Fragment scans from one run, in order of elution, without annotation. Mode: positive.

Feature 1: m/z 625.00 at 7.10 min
(84.960, 39) (201.047, 24) (240.233, 100) (241.235, 12) (265.108, 17) (279.094, 27)
(333.204, 12) (335.220, 15) (421.348, 10) (423.363, 11) (439.357, 19) (441.373, 15)
(509.143, 17) (511.156, 15)

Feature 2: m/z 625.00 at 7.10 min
(84.960, 70) (91.055, 21) (201.046, 51) (240.233, 100) (265.108, 28) (279.094, 48)
(309.131, 21) (333.206, 27) (335.219, 26) (423.362, 24) (439.357, 34) (441.373, 28)
(509.141, 28) (511.158, 19)

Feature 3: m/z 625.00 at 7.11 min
(84.960, 100) (91.054, 30) (201.046, 64) (240.233, 55) (265.108, 35) (279.094, 70)
(309.132, 36) (333.204, 41) (335.220, 35) (439.358, 32) (441.372, 32) (499.237, 22)
(509.144, 36) (511.160, 25)

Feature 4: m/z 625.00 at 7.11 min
(84.960, 100) (91.055, 33) (201.047, 71) (240.233, 25) (254.211, 20) (265.107, 28)
(279.094, 72) (309.131, 35) (333.205, 44) (335.221, 39) (349.202, 21) (439.358, 21)
(441.374, 24) (509.142, 34)

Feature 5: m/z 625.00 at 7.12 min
(84.960, 100) (91.055, 28) (201.048, 62) (207.066, 25) (254.212, 27) (265.107, 32)
(279.094, 65) (309.132, 31) (333.202, 35) (335.220, 38) (339.157, 31) (351.159, 26)
(511.156, 23) (515.226, 26)

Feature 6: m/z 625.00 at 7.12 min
(84.960, 100) (91.055, 30) (201.047, 64) (254.211, 30) (265.108, 37) (279.094, 86)
(309.132, 30) (333.205, 38) (335.185, 25) (335.220, 42) (339.157, 41) (351.157, 35)
(353.190, 26) (511.157, 30)

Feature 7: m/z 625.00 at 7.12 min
(84.960, 100) (91.055, 29) (201.047, 61) (222.127, 19) (254.212, 28) (265.108, 37)
(279.094, 60) (333.204, 33) (335.187, 24) (335.221, 35) (339.157, 40) (351.157, 39)
(353.192, 43) (511.157, 40)

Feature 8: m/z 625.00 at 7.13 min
(84.960, 100) (91.055, 24) (100.077, 23) (149.024, 24) (201.047, 69) (207.066, 30)
(265.108, 52) (279.094, 71) (333.204, 36) (335.221, 42) (339.157, 47) (351.158, 46)
(353.192, 29) (511.159, 57)

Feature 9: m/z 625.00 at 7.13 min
(84.960, 100) (91.055, 21) (100.077, 20) (149.024, 26) (201.047, 59) (207.065, 27)
(265.108, 44) (279.094, 69) (333.205, 35) (335.219, 43) (339.157, 31) (351.158, 41)
(353.191, 34) (511.160, 52)

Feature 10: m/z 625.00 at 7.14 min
(84.960, 100) (100.076, 19) (149.024, 21) (201.047, 71) (207.066, 34) (265.107, 45)
(279.094, 72) (333.204, 35) (335.219, 40) (339.159, 30) (351.158, 31) (353.192, 24)
(511.160, 53) (532.284, 19)

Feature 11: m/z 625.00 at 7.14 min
(84.960, 100) (100.077, 21) (149.024, 18) (201.046, 64) (207.065, 28) (265.107, 37)
(279.094, 71) (301.075, 20) (311.147, 25) (333.203, 40) (335.220, 37) (351.159, 27)
(511.158, 43) (532.285, 24)

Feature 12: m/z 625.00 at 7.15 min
(84.960, 100) (91.055, 20) (100.077, 28) (201.046, 70) (207.067, 29) (265.108, 40)
(279.094, 86) (301.078, 28) (311.148, 32) (333.205, 47) (335.219, 47) (349.197, 21)
(511.158, 34) (532.284, 32)

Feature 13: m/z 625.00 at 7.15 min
(84.960, 100) (91.055, 20) (97.969, 17) (149.025, 17) (201.047, 58) (256.265, 18)
(265.110, 27) (279.094, 64) (301.078, 17) (311.147, 23) (333.205, 42) (335.220, 42)
(511.160, 25) (532.285, 21)

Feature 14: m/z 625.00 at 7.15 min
(84.960, 100) (91.055, 24) (97.970, 21) (149.025, 17) (201.047, 63) (207.068, 20)
(265.109, 33) (279.095, 67) (311.148, 26) (333.205, 44) (335.220, 44) (349.197, 17)
(511.159, 19) (532.284, 17)

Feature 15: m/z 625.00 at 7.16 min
(84.960, 100) (91.054, 18) (97.968, 15) (100.077, 18) (201.047, 55) (207.067, 17)
(265.108, 24) (279.095, 59) (288.291, 15) (311.150, 17) (333.204, 40) (335.220, 42)
(349.198, 14) (511.155, 14)

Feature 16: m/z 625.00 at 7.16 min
(84.960, 100) (91.054, 18) (100.076, 20) (201.047, 64) (207.066, 15) (227.107, 16)
(265.108, 28) (279.094, 64) (288.290, 26) (301.077, 16) (333.205, 45) (335.219, 47)
(349.199, 16) (511.157, 16)

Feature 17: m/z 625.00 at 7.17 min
(84.959, 100) (91.054, 20) (98.962, 20) (100.075, 25) (201.047, 59) (265.109, 26)
(271.188, 20) (279.093, 70) (288.290, 43) (301.076, 19) (333.204, 56) (335.220, 45)
(337.177, 19) (349.198, 18)

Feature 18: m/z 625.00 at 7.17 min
(84.960, 100) (91.055, 17) (98.962, 14) (100.076, 31) (201.047, 69) (265.107, 18)
(271.188, 16) (279.095, 67) (288.292, 36) (301.076, 17) (333.205, 44) (335.220, 44)
(337.181, 22) (349.197, 16)

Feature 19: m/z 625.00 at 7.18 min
(84.960, 100) (100.076, 32) (201.047, 76) (214.252, 39) (263.163, 21) (265.108, 21)
(272.257, 19) (279.094, 70) (288.290, 30) (301.074, 18) (311.149, 17) (333.204, 45)
(335.219, 42) (337.180, 28)

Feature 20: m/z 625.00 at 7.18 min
(84.960, 57) (91.054, 10) (97.968, 12) (100.076, 19) (201.046, 33) (214.253, 100)
(215.255, 14) (265.108, 12) (271.189, 13) (279.093, 33) (288.291, 11) (333.204, 26)
(335.219, 24) (337.179, 18)

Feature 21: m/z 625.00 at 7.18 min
(84.960, 17) (100.076, 6) (201.047, 9) (214.253, 100) (215.256, 15) (271.188, 5)
(272.258, 3) (279.093, 10) (301.076, 3) (311.148, 4) (333.204, 6) (335.220, 7)
(337.178, 5) (353.165, 3)

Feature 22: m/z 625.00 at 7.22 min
(84.960, 15) (91.055, 3) (97.969, 2) (100.076, 2) (201.047, 8) (214.253, 100)
(215.257, 15) (279.094, 8) (333.203, 5) (335.219, 5) (349.198, 3) (393.086, 4)
(491.241, 3) (513.268, 5)

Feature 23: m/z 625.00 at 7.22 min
(84.960, 26) (91.055, 4) (97.969, 4) (201.047, 15) (214.254, 100) (215.257, 13)
(279.094, 15) (301.077, 5) (333.205, 9) (335.219, 8) (393.088, 5) (423.364, 5)
(491.237, 12) (513.268, 12)

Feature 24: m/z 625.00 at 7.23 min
(84.960, 35) (152.070, 7) (201.047, 27) (214.253, 100) (215.257, 12) (279.093, 22)
(333.204, 13) (335.219, 16) (423.363, 20) (441.374, 21) (491.238, 51) (492.242, 10)
(513.268, 17) (599.397, 9)

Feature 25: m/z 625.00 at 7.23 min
(84.960, 33) (201.048, 21) (214.253, 50) (279.094, 24) (299.185, 12) (335.220, 12)
(423.363, 47) (441.373, 55) (442.377, 13) (491.238, 100) (491.742, 15) (492.242, 18)
(513.270, 12) (599.396, 24)

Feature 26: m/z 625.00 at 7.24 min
(84.960, 17) (201.047, 11) (214.253, 18) (279.094, 12) (423.362, 52) (424.365, 17)
(441.373, 64) (442.377, 18) (491.238, 100) (491.742, 14) (492.242, 19) (599.394, 30)
(600.399, 10) (617.405, 11)

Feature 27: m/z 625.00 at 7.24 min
(84.960, 11) (228.269, 20) (279.094, 9) (299.184, 10) (423.363, 62) (424.366, 20)
(441.373, 79) (442.376, 23) (491.238, 100) (491.742, 14) (492.241, 21) (599.395, 37)
(600.398, 13) (617.405, 16)

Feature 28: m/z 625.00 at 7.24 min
(228.269, 58) (229.272, 8) (299.185, 9) (405.351, 9) (423.362, 67) (424.366, 21)
(441.373, 81) (442.376, 25) (491.238, 100) (491.743, 15) (492.241, 21) (599.395, 40)
(600.398, 14) (617.406, 17)

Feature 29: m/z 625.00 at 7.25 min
(84.960, 7) (228.269, 100) (229.273, 17) (405.353, 7) (423.363, 52) (424.366, 16)
(441.373, 65) (442.377, 18) (491.238, 75) (491.742, 11) (492.241, 15) (599.395, 30)
(600.398, 10) (617.405, 13)

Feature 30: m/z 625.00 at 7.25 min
(84.960, 4) (228.269, 100) (229.273, 17) (405.351, 4) (423.362, 25) (424.366, 8)
(441.373, 31) (442.376, 9) (491.237, 35) (491.742, 6) (492.241, 7) (599.394, 15)
(600.399, 5) (617.405, 7)

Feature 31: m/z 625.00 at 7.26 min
(84.960, 3) (172.170, 3) (228.269, 100) (229.272, 17) (423.362, 14) (424.365, 4)
(441.373, 17) (442.377, 5) (491.238, 20) (491.743, 4) (492.241, 4) (599.394, 8)
(600.397, 2) (617.404, 3)

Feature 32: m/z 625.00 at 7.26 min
(84.960, 3) (228.269, 100) (229.272, 17) (242.285, 5) (279.095, 2) (423.362, 8)
(424.366, 2) (441.373, 9) (442.376, 3) (491.238, 13) (491.743, 2) (492.242, 2)
(599.394, 4)

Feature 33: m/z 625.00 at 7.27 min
(84.960, 3) (201.047, 2) (228.269, 100) (229.273, 17) (242.285, 10) (279.094, 2)
(423.362, 5) (441.373, 6) (491.238, 7) (599.395, 2)

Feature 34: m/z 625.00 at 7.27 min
(84.960, 5) (130.160, 2) (201.047, 3) (228.269, 100) (229.272, 16) (242.285, 20)
(243.289, 3) (279.094, 3) (423.363, 3) (441.372, 3) (491.240, 5)

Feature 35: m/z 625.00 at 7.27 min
(71.086, 2) (84.960, 6) (130.159, 3) (201.047, 4) (228.269, 100) (229.272, 16)
(242.285, 31) (243.288, 5) (279.094, 4) (333.204, 2) (335.220, 2) (441.373, 3)
(491.240, 3)

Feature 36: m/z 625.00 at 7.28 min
(71.086, 3) (84.960, 11) (130.159, 5) (201.047, 7) (228.269, 100) (229.272, 16)
(242.285, 45) (243.288, 7) (279.094, 6) (333.204, 3) (335.220, 4) (485.288, 5)
(491.241, 2) (511.160, 2)

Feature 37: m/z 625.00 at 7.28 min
(71.086, 4) (84.960, 17) (130.159, 6) (201.047, 9) (228.269, 100) (229.272, 16)
(242.285, 58) (243.288, 10) (279.094, 12) (333.204, 6) (335.220, 6) (431.258, 4)
(485.288, 7) (495.126, 6)

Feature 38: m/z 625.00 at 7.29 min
(84.960, 29) (91.055, 6) (130.159, 6) (201.047, 17) (228.269, 100) (229.272, 13)
(242.285, 58) (243.288, 10) (279.094, 22) (333.203, 9) (335.220, 7) (485.289, 10)
(495.127, 17) (511.159, 6)

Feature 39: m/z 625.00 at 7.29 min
(84.960, 47) (91.055, 10) (98.963, 9) (201.047, 34) (228.269, 100) (229.273, 13)
(242.285, 53) (279.094, 29) (333.206, 14) (335.220, 13) (431.263, 13) (485.286, 11)
(495.127, 40) (511.158, 9)

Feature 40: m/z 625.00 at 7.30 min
(84.960, 68) (201.047, 45) (228.269, 100) (229.274, 15) (242.284, 42) (279.093, 53)
(301.077, 15) (333.206, 26) (335.221, 21) (431.262, 21) (485.287, 14) (495.127, 77)
(496.132, 14) (505.336, 17)

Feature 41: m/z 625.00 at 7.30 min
(84.960, 97) (100.076, 17) (201.047, 69) (228.269, 90) (242.285, 23) (279.094, 60)
(333.204, 30) (335.220, 33) (431.263, 30) (495.127, 100) (496.134, 19) (505.336, 31)
(511.160, 17) (569.202, 21)

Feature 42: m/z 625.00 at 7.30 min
(84.960, 100) (91.055, 18) (100.075, 19) (201.047, 66) (228.270, 77) (279.093, 73)
(301.077, 21) (333.204, 29) (335.221, 33) (353.280, 17) (431.258, 29) (495.126, 92)
(505.335, 41) (569.201, 27)

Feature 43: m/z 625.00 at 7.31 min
(84.960, 100) (91.055, 24) (98.963, 20) (201.047, 71) (228.269, 61) (279.094, 65)
(301.077, 21) (333.204, 36) (335.220, 35) (353.281, 25) (431.261, 38) (495.126, 67)
(505.337, 51) (569.200, 32)

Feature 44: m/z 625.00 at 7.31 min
(84.960, 100) (98.961, 15) (100.076, 17) (201.047, 64) (228.268, 40) (279.094, 65)
(301.078, 15) (333.204, 29) (335.220, 30) (353.281, 21) (431.262, 38) (495.128, 35)
(505.334, 55) (569.200, 34)

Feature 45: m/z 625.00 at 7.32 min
(84.960, 100) (201.047, 70) (228.269, 34) (235.169, 23) (262.147, 20) (279.094, 77)
(301.077, 23) (333.204, 36) (335.220, 35) (353.282, 25) (431.262, 53) (465.312, 20)
(505.335, 71) (569.200, 40)

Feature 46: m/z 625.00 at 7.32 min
(84.960, 100) (98.962, 19) (100.077, 21) (201.047, 55) (228.268, 24) (235.170, 28)
(262.145, 23) (262.179, 19) (279.094, 59) (333.203, 27) (335.220, 34) (431.261, 45)
(505.335, 73) (569.200, 35)

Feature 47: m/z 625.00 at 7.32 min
(84.960, 100) (91.055, 18) (100.076, 19) (201.047, 69) (228.268, 20) (235.169, 39)
(262.145, 25) (262.178, 25) (279.095, 75) (333.204, 29) (335.220, 23) (431.261, 40)
(505.335, 82) (569.201, 45)

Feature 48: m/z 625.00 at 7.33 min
(84.960, 85) (91.055, 17) (98.963, 16) (201.047, 50) (228.269, 16) (235.170, 30)
(262.144, 19) (262.179, 21) (279.094, 62) (333.203, 27) (335.220, 28) (431.262, 38)
(505.336, 100) (569.202, 48)

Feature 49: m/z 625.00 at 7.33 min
(84.960, 84) (91.054, 17) (201.047, 61) (235.169, 21) (262.143, 16) (262.178, 16)
(265.108, 17) (279.095, 63) (333.204, 27) (335.221, 33) (431.262, 38) (505.335, 100)
(506.339, 17) (569.200, 61)

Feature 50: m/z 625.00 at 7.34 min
(84.960, 72) (100.077, 17) (201.047, 47) (207.066, 14) (265.109, 18) (279.094, 48)
(333.203, 23) (335.220, 25) (349.199, 14) (431.261, 28) (505.334, 100) (506.340, 19)
(569.200, 66) (570.202, 14)

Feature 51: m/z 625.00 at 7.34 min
(84.960, 67) (91.054, 12) (97.969, 11) (100.076, 13) (201.047, 40) (265.109, 16)
(279.094, 45) (333.204, 23) (335.219, 23) (431.261, 19) (505.335, 100) (506.339, 19)
(569.201, 63) (570.204, 17)

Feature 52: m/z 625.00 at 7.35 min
(84.960, 57) (201.047, 44) (207.067, 15) (265.108, 14) (279.094, 43) (333.203, 22)
(335.220, 21) (431.260, 21) (505.335, 100) (506.339, 18) (511.158, 24) (560.250, 13)
(569.201, 62) (570.204, 14)

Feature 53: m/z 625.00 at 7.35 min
(84.960, 55) (149.024, 15) (201.046, 40) (207.066, 16) (265.109, 18) (279.094, 46)
(333.204, 22) (335.220, 19) (431.259, 14) (436.210, 20) (505.334, 100) (506.340, 23)
(511.157, 58) (569.201, 58)

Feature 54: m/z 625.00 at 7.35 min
(84.960, 41) (149.023, 12) (201.047, 27) (207.066, 13) (265.107, 19) (279.093, 27)
(333.204, 18) (335.220, 13) (436.210, 27) (505.334, 82) (506.337, 14) (511.158, 100)
(512.161, 23) (569.200, 35)

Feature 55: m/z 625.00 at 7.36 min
(84.960, 20) (149.024, 7) (201.046, 12) (207.066, 9) (265.108, 14) (279.094, 13)
(333.204, 8) (335.219, 7) (436.210, 22) (505.334, 39) (506.340, 8) (511.157, 100)
(512.161, 24) (569.200, 16)

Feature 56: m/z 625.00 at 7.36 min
(84.960, 13) (149.024, 7) (201.047, 8) (207.066, 9) (265.108, 14) (279.094, 8)
(335.220, 5) (355.081, 5) (436.210, 16) (471.167, 5) (505.334, 24) (511.158, 100)
(512.161, 25) (569.200, 9)

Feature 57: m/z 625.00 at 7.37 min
(84.960, 9) (149.024, 6) (189.055, 4) (201.046, 6) (207.065, 8) (265.107, 13)
(279.093, 6) (355.082, 6) (436.209, 13) (471.166, 5) (505.334, 20) (511.157, 100)
(512.161, 24) (569.200, 6)

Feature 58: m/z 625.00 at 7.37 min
(84.960, 9) (149.024, 6) (189.055, 4) (201.046, 6) (207.066, 8) (265.107, 12)
(279.094, 6) (355.082, 5) (436.210, 10) (471.165, 5) (505.335, 19) (511.157, 100)
(512.161, 26) (569.200, 6)

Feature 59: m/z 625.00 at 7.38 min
(84.960, 10) (149.023, 6) (189.056, 4) (201.047, 6) (207.065, 7) (265.107, 12)
(279.094, 7) (355.082, 5) (436.210, 6) (471.165, 6) (505.335, 20) (511.158, 100)
(512.161, 26) (569.199, 5)

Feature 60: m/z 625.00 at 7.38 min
(84.960, 12) (149.024, 7) (201.047, 8) (207.066, 9) (265.107, 12) (279.093, 9)
(333.205, 5) (355.080, 5) (436.210, 5) (505.334, 26) (506.338, 5) (511.158, 100)
(512.160, 24) (569.198, 6)

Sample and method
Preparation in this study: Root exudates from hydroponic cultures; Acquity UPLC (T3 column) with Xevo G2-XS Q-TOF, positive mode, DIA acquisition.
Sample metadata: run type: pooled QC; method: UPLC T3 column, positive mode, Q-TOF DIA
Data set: CoverCrop RootExudates LCMS/MS DIA
MassIVE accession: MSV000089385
